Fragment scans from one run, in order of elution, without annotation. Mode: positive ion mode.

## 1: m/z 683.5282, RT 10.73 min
++++ >60%: m/z 338.234 / 384.240
+++ 25-60%: m/z 683.522 / 356.249 / 357.247 / 339.237
++ 5-25%: m/z 387.245 / 403.260 / 402.247 / 385.272 / 380.227 / 501.726 / 392.889 / 563.221 / 347.756 / 429.278 / 386.237 / 526.183

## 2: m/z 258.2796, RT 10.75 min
++++ >60%: m/z 258.282
++ 5-25%: m/z 215.104 / 97.990 / 186.141 / 169.970 / 239.150 / 142.955 / 162.087 / 226.147 / 201.177 / 128.007 / 128.984 / 211.100 / 149.038 / 174.991 / 105.070 / 256.075 / 131.980

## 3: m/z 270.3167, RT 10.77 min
++++ >60%: m/z 270.314
++ 5-25%: m/z 211.034 / 134.998 / 182.101 / 95.080 / 97.103 / 251.102 / 171.116 / 207.914 / 123.117 / 254.238 / 211.138 / 155.087 / 128.954 / 105.930 / 162.937 / 203.970

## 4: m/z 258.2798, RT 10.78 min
++++ >60%: m/z 258.279
+++ 25-60%: m/z 196.957 / 211.951 / 186.109
++ 5-25%: m/z 169.114 / 160.986 / 192.870 / 149.058 / 129.072 / 144.888 / 133.052 / 240.908 / 194.987 / 212.946 / 238.216 / 159.111 / 200.934

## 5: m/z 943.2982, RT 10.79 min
++++ >60%: m/z 322.269
++ 5-25%: m/z 644.019 / 323.273
+ <5%: m/z 733.234 / 226.953 / 324.277 / 410.854 / 645.025 / 282.980 / 764.863 / 692.765 / 327.221 / 677.196 / 536.081 / 833.780 / 897.036 / 698.812 / 903.108

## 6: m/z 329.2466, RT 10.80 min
++++ >60%: m/z 329.243 / 327.230
+++ 25-60%: m/z 286.310
++ 5-25%: m/z 195.936 / 287.308 / 310.309 / 308.237 / 156.133 / 161.123 / 327.139 / 153.123 / 256.967 / 118.996 / 185.138 / 184.072 / 265.903 / 197.049 / 216.926

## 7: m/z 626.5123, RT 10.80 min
++++ >60%: m/z 322.271 / 623.031 / 329.245 / 327.229
+++ 25-60%: m/z 328.236 / 325.210
++ 5-25%: m/z 323.272 / 324.275 / 579.753 / 566.011 / 187.022 / 477.007 / 162.052 / 256.907 / 337.950 / 624.035 / 326.233 / 609.407

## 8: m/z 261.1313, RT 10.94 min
++++ >60%: m/z 261.131
++ 5-25%: m/z 131.083 / 203.135 / 259.273
+ <5%: m/z 220.943 / 176.995 / 259.084 / 221.150 / 117.956 / 172.112 / 181.160 / 220.972 / 245.028 / 222.183 / 220.993

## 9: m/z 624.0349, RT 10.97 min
++++ >60%: m/z 622.029
++ 5-25%: m/z 540.004 / 413.976 / 475.989 / 455.991 / 558.017 / 477.991
+ <5%: m/z 393.968 / 457.001 / 333.950 / 287.943 / 267.947 / 329.955 / 331.951 / 291.941 / 624.028 / 311.946 / 226.971

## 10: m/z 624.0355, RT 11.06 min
++++ >60%: m/z 622.029
++ 5-25%: m/z 540.006 / 393.974 / 558.020
+ <5%: m/z 351.953 / 475.988 / 415.967 / 413.977 / 455.989 / 477.988 / 624.037 / 349.967 / 186.962

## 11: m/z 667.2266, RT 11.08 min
++++ >60%: m/z 345.106
+++ 25-60%: m/z 346.107
++ 5-25%: m/z 347.104 / 156.139 / 134.999
+ <5%: m/z 301.227 / 341.229 / 166.087 / 514.683 / 491.340 / 504.771 / 343.210 / 602.735 / 157.139 / 346.351 / 361.087 / 434.991 / 448.974

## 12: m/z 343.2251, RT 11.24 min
++++ >60%: m/z 343.224
++ 5-25%: m/z 280.938 / 92.058 / 95.086 / 159.073 / 235.068 / 258.949 / 180.175 / 255.066 / 304.871 / 341.242 / 222.950 / 128.964 / 242.142 / 303.185 / 322.022 / 288.801 / 212.917

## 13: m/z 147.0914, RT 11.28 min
++++ >60%: m/z 135.105 / 134.094
+++ 25-60%: m/z 147.089 / 106.006
++ 5-25%: m/z 120.081 / 96.939 / 133.958 / 124.017 / 132.072 / 123.959

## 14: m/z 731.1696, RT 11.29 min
++++ >60%: m/z 377.077 / 374.303
+++ 25-60%: m/z 378.081 / 379.076 / 375.307
++ 5-25%: m/z 589.549 / 380.076 / 156.143 / 475.320 / 508.875 / 184.076 / 250.179 / 309.171 / 591.549 / 381.062 / 595.850 / 629.049 / 240.130

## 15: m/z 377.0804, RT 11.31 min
++++ >60%: m/z 377.079
+++ 25-60%: m/z 375.307
++ 5-25%: m/z 374.306 / 331.995 / 135.002 / 191.080 / 277.118 / 336.286 / 339.232 / 194.096 / 236.964 / 165.997 / 308.227
+ <5%: m/z 323.273 / 370.997 / 375.072 / 375.253 / 207.848

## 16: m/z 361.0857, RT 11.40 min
++++ >60%: m/z 172.115
++ 5-25%: m/z 116.052 / 173.118 / 174.111 / 361.084
+ <5%: m/z 320.018 / 254.241 / 159.078 / 227.956 / 161.136 / 170.936 / 252.919 / 221.876 / 359.138 / 305.194 / 137.135 / 258.124 / 345.832

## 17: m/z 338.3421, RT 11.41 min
++++ >60%: m/z 172.115
+++ 25-60%: m/z 173.120 / 116.051
++ 5-25%: m/z 254.248 / 209.917 / 132.085 / 174.111 / 303.308 / 298.215 / 277.291 / 338.346 / 228.858 / 291.075 / 117.061 / 295.253 / 299.202 / 321.309 / 161.103

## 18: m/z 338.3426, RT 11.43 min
++++ >60%: m/z 172.115
+++ 25-60%: m/z 116.053
++ 5-25%: m/z 173.119 / 316.224 / 233.831 / 291.942 / 135.002 / 302.184 / 321.311 / 278.243 / 133.982 / 338.341 / 297.219 / 117.054 / 209.983 / 264.118 / 298.229 / 118.047

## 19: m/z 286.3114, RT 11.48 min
++++ >60%: m/z 286.309
++ 5-25%: m/z 147.117 / 167.099 / 220.937 / 102.052 / 135.117 / 231.174 / 245.184 / 216.920 / 257.232 / 137.135 / 262.923
+ <5%: m/z 168.096 / 268.297 / 185.057 / 238.858 / 269.116 / 269.232

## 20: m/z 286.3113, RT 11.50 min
++++ >60%: m/z 286.309
++ 5-25%: m/z 161.129 / 268.294 / 119.089 / 169.096 / 163.113 / 135.115 / 135.006 / 137.137 / 265.125 / 227.904
+ <5%: m/z 201.186 / 284.327 / 271.239 / 216.917 / 191.146 / 202.192 / 245.221

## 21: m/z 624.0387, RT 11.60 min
++++ >60%: m/z 622.030
++ 5-25%: m/z 540.005 / 477.986 / 558.016 / 413.972 / 541.005
+ <5%: m/z 475.991 / 393.967 / 624.037 / 331.953 / 351.956 / 311.949 / 289.939 / 333.951 / 352.953 / 414.971 / 415.971 / 349.957

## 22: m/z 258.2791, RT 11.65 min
++++ >60%: m/z 258.278
+++ 25-60%: m/z 196.142 / 204.067 / 139.887 / 229.114 / 157.933 / 170.926 / 152.892 / 203.939 / 256.269 / 219.006
++ 5-25%: m/z 217.114

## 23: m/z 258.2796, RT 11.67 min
++++ >60%: m/z 258.276
++ 5-25%: m/z 156.026 / 232.185 / 242.105 / 117.089 / 256.314 / 133.062 / 232.922 / 199.063 / 127.072 / 199.153 / 256.263

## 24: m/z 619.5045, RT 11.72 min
++++ >60%: m/z 540.006
+++ 25-60%: m/z 351.960 / 477.983 / 619.501 / 475.993 / 457.987 / 558.019 / 455.986 / 289.940 / 331.950 / 395.959 / 478.973
++ 5-25%: m/z 416.962 / 393.975 / 413.974 / 274.930 / 353.951 / 229.934

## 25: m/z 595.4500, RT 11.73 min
++++ >60%: m/z 309.218
+++ 25-60%: m/z 310.220
++ 5-25%: m/z 327.224 / 311.241 / 579.495 / 579.912 / 532.861 / 115.094 / 549.775 / 123.081 / 595.459 / 184.889 / 328.233 / 168.931 / 425.078 / 537.774 / 152.961 / 470.143

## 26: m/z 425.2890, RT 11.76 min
++++ >60%: m/z 425.287
++ 5-25%: m/z 285.281 / 423.272 / 378.270 / 236.061 / 351.197 / 142.026 / 263.075 / 314.164 / 339.360 / 313.156 / 177.164 / 183.148 / 305.069 / 418.314 / 361.207 / 233.105 / 355.867

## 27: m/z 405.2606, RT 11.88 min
++++ >60%: m/z 337.272
++ 5-25%: m/z 265.254 / 339.279 / 405.264 / 338.276 / 172.115 / 253.119 / 297.254 / 388.346 / 384.267 / 150.136 / 331.197 / 340.285 / 265.290
+ <5%: m/z 309.255 / 366.248 / 403.289 / 385.346

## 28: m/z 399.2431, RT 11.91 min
++++ >60%: m/z 399.237
++ 5-25%: m/z 381.227 / 339.217 / 357.230 / 321.208 / 319.189 / 194.934 / 338.274 / 397.302 / 302.008 / 156.038 / 355.224 / 376.781 / 383.260 / 118.064 / 337.267 / 354.285 / 184.064

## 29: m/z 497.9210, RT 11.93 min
++++ >60%: m/z 340.777 / 173.078
+++ 25-60%: m/z 341.282 / 495.567 / 349.784 / 350.280
++ 5-25%: m/z 341.777 / 334.257 / 366.267 / 354.266 / 494.565 / 456.302 / 496.337 / 497.925 / 195.132 / 331.775 / 168.117 / 140.113

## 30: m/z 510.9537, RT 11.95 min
++++ >60%: m/z 510.949 / 347.295
+++ 25-60%: m/z 366.272
++ 5-25%: m/z 356.298 / 310.310 / 384.279 / 356.802 / 354.265 / 348.297 / 328.322 / 367.269 / 336.252 / 347.794 / 311.307 / 337.261 / 199.054 / 385.281 / 349.296

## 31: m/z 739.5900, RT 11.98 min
++++ >60%: m/z 366.267
+++ 25-60%: m/z 739.579 / 412.276 / 384.277 / 350.305 / 414.270 / 693.585 / 367.268
++ 5-25%: m/z 385.283 / 413.262 / 411.225 / 411.255 / 408.260 / 402.290 / 383.868 / 384.336 / 409.267 / 265.968

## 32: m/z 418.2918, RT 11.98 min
++++ >60%: m/z 350.301
+++ 25-60%: m/z 351.306
++ 5-25%: m/z 311.225 / 369.205 / 257.210 / 358.282 / 98.975 / 260.158 / 416.300 / 182.082 / 376.260 / 407.271 / 369.347 / 303.171 / 368.216 / 184.071 / 348.268 / 372.286

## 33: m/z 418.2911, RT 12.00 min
++++ >60%: m/z 350.300
+++ 25-60%: m/z 351.307
++ 5-25%: m/z 350.400 / 405.157 / 150.126 / 225.866 / 321.001 / 319.200 / 369.355 / 161.126 / 332.822 / 378.274 / 184.070 / 375.295 / 354.678 / 285.120 / 239.058 / 406.344

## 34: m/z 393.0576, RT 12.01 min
++++ >60%: m/z 172.115
+++ 25-60%: m/z 393.055 / 350.306
++ 5-25%: m/z 351.308 / 155.159 / 101.950 / 324.889 / 262.181 / 326.991 / 189.976 / 330.151 / 360.273 / 173.119 / 337.265 / 380.701 / 315.152 / 377.291 / 218.959

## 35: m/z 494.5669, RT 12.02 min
++++ >60%: m/z 494.566
++ 5-25%: m/z 476.329 / 172.112 / 449.834 / 492.395 / 226.950 / 337.782 / 227.217 / 241.118 / 492.562 / 205.077 / 268.167 / 262.890 / 288.917 / 350.295 / 492.872 / 451.106 / 354.243

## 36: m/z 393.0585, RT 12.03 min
++++ >60%: m/z 172.115 / 393.055
+++ 25-60%: m/z 116.053
++ 5-25%: m/z 204.085 / 173.119 / 128.144 / 117.056 / 206.085 / 350.299 / 253.096 / 367.723
+ <5%: m/z 351.305 / 191.064 / 368.223 / 110.975 / 335.244 / 378.409 / 234.934

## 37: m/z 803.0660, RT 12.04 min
++++ >60%: m/z 432.996 / 172.115
+++ 25-60%: m/z 434.992 / 116.051
++ 5-25%: m/z 433.997 / 471.104 / 473.102 / 435.994 / 173.119 / 472.107
+ <5%: m/z 174.112 / 184.071 / 406.934 / 436.270

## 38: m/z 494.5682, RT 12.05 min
++++ >60%: m/z 494.566
++ 5-25%: m/z 408.377 / 203.047 / 306.859 / 349.287 / 172.115 / 174.901 / 198.998 / 116.046 / 167.923 / 452.180 / 204.087 / 268.291 / 473.034 / 184.886 / 489.907 / 288.924 / 491.322

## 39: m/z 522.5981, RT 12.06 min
++++ >60%: m/z 522.597
++ 5-25%: m/z 288.930 / 519.430 / 151.130 / 186.886 / 246.907 / 197.016 / 184.072 / 406.224 / 520.601 / 382.964 / 331.143 / 338.950 / 356.262 / 519.507 / 381.321 / 211.106 / 520.490

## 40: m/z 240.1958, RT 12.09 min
++++ >60%: m/z 240.193
++ 5-25%: m/z 182.158 / 131.083 / 141.031 / 125.096 / 207.120 / 153.126 / 227.145 / 164.149 / 181.157 / 173.082 / 166.061 / 140.993

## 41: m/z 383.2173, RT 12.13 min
++++ >60%: m/z 383.214 / 172.115
+++ 25-60%: m/z 116.052
++ 5-25%: m/z 173.116 / 132.097 / 150.048 / 381.416 / 315.004 / 381.317 / 214.996 / 156.138 / 185.883 / 167.996 / 227.130 / 332.013 / 117.049 / 343.221 / 359.247

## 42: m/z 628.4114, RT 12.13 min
++++ >60%: m/z 628.406
++ 5-25%: m/z 337.265 / 340.244 / 173.081 / 220.931 / 339.250 / 428.153 / 472.108 / 477.742 / 218.106 / 471.257 / 626.428 / 212.247 / 625.076 / 328.281 / 473.095 / 156.942 / 328.241

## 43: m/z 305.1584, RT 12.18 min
++++ >60%: m/z 305.156
++ 5-25%: m/z 266.141 / 226.887 / 211.862 / 164.077 / 125.132 / 259.225 / 280.865 / 285.219 / 243.895 / 267.083
+ <5%: m/z 151.103 / 107.964

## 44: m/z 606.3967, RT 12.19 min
++++ >60%: m/z 604.523 / 606.397
+++ 25-60%: m/z 323.255 / 603.488 / 603.436
++ 5-25%: m/z 335.264 / 604.415 / 604.448 / 569.416 / 114.089 / 602.549 / 565.439 / 272.191 / 435.324 / 158.893 / 415.255 / 180.895 / 545.486

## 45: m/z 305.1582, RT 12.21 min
++++ >60%: m/z 305.157
++ 5-25%: m/z 109.108 / 179.172 / 119.087 / 163.107 / 249.862 / 173.129 / 262.094 / 121.104 / 165.132 / 167.151 / 303.320 / 228.076 / 278.934 / 287.248 / 237.121 / 143.088 / 243.168

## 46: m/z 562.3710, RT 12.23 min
++++ >60%: m/z 562.366
+++ 25-60%: m/z 560.436 / 257.274 / 256.262
++ 5-25%: m/z 197.119 / 260.079 / 196.113 / 258.267 / 560.276 / 559.438 / 189.137 / 226.945 / 323.199 / 212.235 / 283.201 / 135.013 / 289.258 / 398.952

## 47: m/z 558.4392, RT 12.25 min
++++ >60%: m/z 558.434 / 256.262
++ 5-25%: m/z 257.266
+ <5%: m/z 518.578 / 180.108 / 240.272 / 336.820 / 196.111 / 146.062 / 542.440 / 186.128 / 354.896 / 212.145 / 323.190 / 337.164 / 496.319 / 88.078 / 103.090

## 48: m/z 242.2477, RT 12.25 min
++++ >60%: m/z 242.247
++ 5-25%: m/z 240.194 / 156.989 / 117.073 / 216.847 / 130.969 / 170.102 / 224.242 / 157.109 / 203.138 / 159.113

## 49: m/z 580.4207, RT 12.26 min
++++ >60%: m/z 580.417
++ 5-25%: m/z 564.531 / 282.277 / 300.293 / 557.675 / 386.763 / 327.185 / 189.167 / 498.899 / 538.170 / 172.114 / 352.310 / 173.082 / 492.730 / 109.102 / 578.418 / 234.218 / 300.336

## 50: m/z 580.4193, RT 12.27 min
++++ >60%: m/z 580.418
+++ 25-60%: m/z 282.278
++ 5-25%: m/z 564.535 / 283.280 / 565.544 / 217.102 / 300.295 / 265.101 / 184.889 / 236.052 / 256.272 / 298.913 / 475.313 / 177.114 / 283.260 / 577.556 / 559.561 / 200.954

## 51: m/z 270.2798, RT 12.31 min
++++ >60%: m/z 270.277
++ 5-25%: m/z 119.083 / 135.113 / 215.182 / 105.070 / 187.150 / 163.146 / 173.128 / 240.112 / 103.054 / 188.156 / 159.118 / 216.185 / 121.100 / 133.105 / 148.121 / 186.902 / 241.189

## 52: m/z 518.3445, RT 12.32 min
++++ >60%: m/z 518.338
++ 5-25%: m/z 490.758 / 515.385 / 515.329 / 477.317 / 308.077 / 475.322 / 290.139 / 490.198 / 354.847 / 515.826 / 244.962 / 515.279 / 177.066 / 396.004 / 516.521 / 277.092 / 449.252

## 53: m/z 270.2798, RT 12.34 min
++++ >60%: m/z 270.277
++ 5-25%: m/z 135.002 / 146.963 / 186.976 / 119.086 / 230.224 / 187.146 / 184.183 / 109.108 / 151.125 / 163.153 / 131.085 / 91.054 / 215.171 / 191.176 / 238.019 / 135.942
+ <5%: m/z 134.101

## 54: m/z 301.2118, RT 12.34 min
++++ >60%: m/z 301.210
++ 5-25%: m/z 258.254 / 240.232 / 257.243 / 239.101 / 259.255 / 226.075 / 115.965 / 243.249 / 112.072 / 111.115 / 299.123 / 215.183 / 205.006 / 283.104 / 299.152 / 285.180 / 104.079

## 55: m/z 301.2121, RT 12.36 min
++++ >60%: m/z 257.252 / 240.239 / 258.250
+++ 25-60%: m/z 111.086 / 230.867 / 123.121 / 117.960 / 215.139 / 299.302 / 299.244 / 182.104 / 259.257 / 215.203 / 251.866 / 276.254 / 259.267

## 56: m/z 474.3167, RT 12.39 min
++++ >60%: m/z 474.317
++ 5-25%: m/z 172.112 / 471.114 / 189.124 / 453.120 / 116.050 / 391.077 / 184.889 / 173.119 / 270.971 / 472.111 / 472.441 / 472.337 / 149.060 / 425.332 / 135.004 / 335.901 / 336.225

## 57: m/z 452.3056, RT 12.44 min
++++ >60%: m/z 452.305
++ 5-25%: m/z 175.104 / 313.332 / 434.195 / 283.208 / 195.981 / 251.901 / 402.231 / 331.252 / 372.268 / 449.244 / 393.324 / 409.262 / 313.166 / 429.282 / 301.178 / 274.184 / 435.440

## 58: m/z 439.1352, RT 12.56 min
++++ >60%: m/z 399.195
+++ 25-60%: m/z 172.115 / 116.054 / 400.196
++ 5-25%: m/z 173.117 / 310.306 / 437.333 / 209.139 / 117.056 / 408.807 / 313.325 / 311.312 / 350.299 / 401.193 / 396.345 / 303.001 / 359.149 / 112.074

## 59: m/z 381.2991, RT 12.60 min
++++ >60%: m/z 381.299
++ 5-25%: m/z 172.118 / 339.229 / 174.115 / 167.988 / 117.056
+ <5%: m/z 106.951 / 127.005 / 173.124 / 147.004 / 295.188 / 325.209 / 315.220 / 341.163 / 171.015 / 279.193 / 184.075 / 190.882

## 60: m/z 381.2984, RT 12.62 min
++++ >60%: m/z 381.295
++ 5-25%: m/z 379.310 / 109.098 / 174.126 / 264.277 / 187.134 / 184.070 / 315.227 / 119.085 / 293.133 / 323.310 / 325.191 / 361.771 / 245.149 / 341.211
+ <5%: m/z 175.948 / 194.030 / 331.194

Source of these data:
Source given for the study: mixed oral bacterial isolates
Instrument: maXis
Preparation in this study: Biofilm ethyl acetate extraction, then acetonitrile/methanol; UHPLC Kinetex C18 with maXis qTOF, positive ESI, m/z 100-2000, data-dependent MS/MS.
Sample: material: biofilm extract
Data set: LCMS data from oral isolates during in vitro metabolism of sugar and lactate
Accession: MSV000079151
